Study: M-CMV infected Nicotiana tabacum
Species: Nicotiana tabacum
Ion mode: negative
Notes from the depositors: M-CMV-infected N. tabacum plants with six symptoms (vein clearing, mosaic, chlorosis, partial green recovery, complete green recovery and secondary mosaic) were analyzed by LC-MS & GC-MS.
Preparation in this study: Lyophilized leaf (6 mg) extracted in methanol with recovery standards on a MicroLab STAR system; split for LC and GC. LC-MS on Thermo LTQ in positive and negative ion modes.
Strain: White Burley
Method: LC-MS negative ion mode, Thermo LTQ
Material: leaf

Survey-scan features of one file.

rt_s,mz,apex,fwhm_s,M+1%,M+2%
118,398.1,2.7e3,4,-,-
118,420.9,1.4e3,1,-,-
118,353.2,1.2e3,4,-,-
118,343.1,9.0e2,2,-,-
118,245.0,8.1e2,22,-,-
118,236.7,3.4e3,38,-,-
118,753.2,6.4e2,4,-,-
118,381.0,5.9e2,10,-,-
119,265.1,9.3e2,3,-,-
119,419.3,7.5e2,3,-,-
119,327.1,2.8e3,3,-,-
119,266.1,1.1e3,2,-,-
119,331.1,1.0e3,2,-,-
119,630.2,6.2e2,3,-,-
120,160.2,8.7e2,5,-,-
120,740.4,1.1e3,3,-,-
121,739.0,4.0e3,2,-,-
121,504.3,2.5e3,3,-,-
121,515.2,2.0e3,2,30,-
121,278.3,9.9e2,6,-,-
121,401.2,9.6e2,4,-,-
121,399.2,6.0e2,4,-,-
121,377.2,6.0e2,2,-,-
121,506.2,5.9e2,2,-,-
121,481.2,1.7e3,2,34,-
121,499.1,1.2e3,2,-,-
121,373.2,7.9e2,2,-,-
122,352.9,2.1e3,2,25,-
122,551.2,1.4e3,3,-,-
122,359.2,1.1e3,3,31,-
122,258.9,8.6e2,9,-,-
122,547.6,7.9e2,2,-,-
122,592.2,7.1e2,3,-,-
122,379.9,6.2e2,2,-,-
122,593.2,5.9e2,3,-,-
122,183.0,3.7e3,3,-,-
122,275.1,1.8e3,2,-,-
122,345.1,1.4e3,3,-,-
122,295.2,1.4e3,6,-,-
122,436.4,1.1e3,2,-,-
